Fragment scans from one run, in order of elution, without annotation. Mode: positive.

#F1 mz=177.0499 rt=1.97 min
> 177.0497		100
> 158.9610		7
> 153.9558		15
> 146.9612		35
> 135.9453		29
> 128.9507		69
> 125.9609		8
> 114.9709		3
> 109.1470		3
> 107.9501		9
> 90.9476		4
> 88.9684		11

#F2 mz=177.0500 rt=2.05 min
> 177.0497		100
> 158.9614		8
> 154.0355		4
> 153.9553		12
> 146.9612		24
> 135.9451		22
> 128.9506		50
> 125.9608		7
> 118.0857		4
> 114.9714		3
> 107.9507		5
> 105.9355		3
> 90.9475		5
> 88.9685		9

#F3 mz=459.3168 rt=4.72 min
> 459.3164		100
> 219.0716		17
> 201.0597		4
> 177.0609		52

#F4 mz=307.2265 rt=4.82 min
> 307.2243		71
> 289.2162		38
> 261.2218		13
> 177.1270		5
> 165.1273		100
> 137.0956		7
> 121.1014		5
> 109.0649		14
> 107.0855		9
> 105.0700		6
> 99.0806		5
> 95.0855		9
> 95.0488		6
> 81.0699		7

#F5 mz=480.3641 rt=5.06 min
> 393.2974		100
> 377.3025		34
> 184.1330		5
> 87.0264		9
> 85.0110		5

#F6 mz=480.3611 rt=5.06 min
> 448.3247		6
> 393.2976		100
> 377.3023		30
> 265.1982		6
> 149.8315		4
> 141.9220		4
> 97.0108		6
> 87.0264		13
> 85.0109		9

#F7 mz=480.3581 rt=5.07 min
> 480.3522		100
> 448.3268		5
> 393.2980		53
> 377.3022		21
> 297.2250		8
> 265.1984		8
> 184.1332		9
> 139.1189		4
> 111.0267		5
> 97.0108		5
> 93.0703		3
> 87.0264		11
> 85.0107		10

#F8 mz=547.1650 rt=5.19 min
> 547.1647		100
> 519.1703		92
> 518.1571		6
> 491.1748		47
> 490.1656		4
> 398.1428		15
> 397.1350		12
> 343.2231		5

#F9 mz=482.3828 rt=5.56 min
> 482.3829		30
> 395.3132		100
> 379.3185		30

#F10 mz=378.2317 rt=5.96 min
> 373.2256		8
> 355.2156		100
> 337.2047		50
> 195.9703		7

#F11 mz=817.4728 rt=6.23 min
> 817.4720		100
> 632.3653		3
> 467.2875		17
> 373.1735		39
> 325.1533		8
> 227.8468		2
> 226.1049		21
> 188.0686		11
> 142.8612		3

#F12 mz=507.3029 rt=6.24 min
> 507.3023		90
> 237.0109		16
> 218.9999		5
> 194.9997		30
> 164.9893		5
> 104.9680		6
> 97.0285		100

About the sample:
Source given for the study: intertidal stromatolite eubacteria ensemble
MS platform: Q Exactive
Study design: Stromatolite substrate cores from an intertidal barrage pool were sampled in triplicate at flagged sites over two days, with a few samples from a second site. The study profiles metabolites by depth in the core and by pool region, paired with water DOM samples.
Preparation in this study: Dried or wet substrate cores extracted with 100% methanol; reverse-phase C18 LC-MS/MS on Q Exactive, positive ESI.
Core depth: middle
Extract: methanol (100%)
Setting: Middle of pool
Method: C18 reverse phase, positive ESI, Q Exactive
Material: stromatolite substrate core
Time: day 2
Data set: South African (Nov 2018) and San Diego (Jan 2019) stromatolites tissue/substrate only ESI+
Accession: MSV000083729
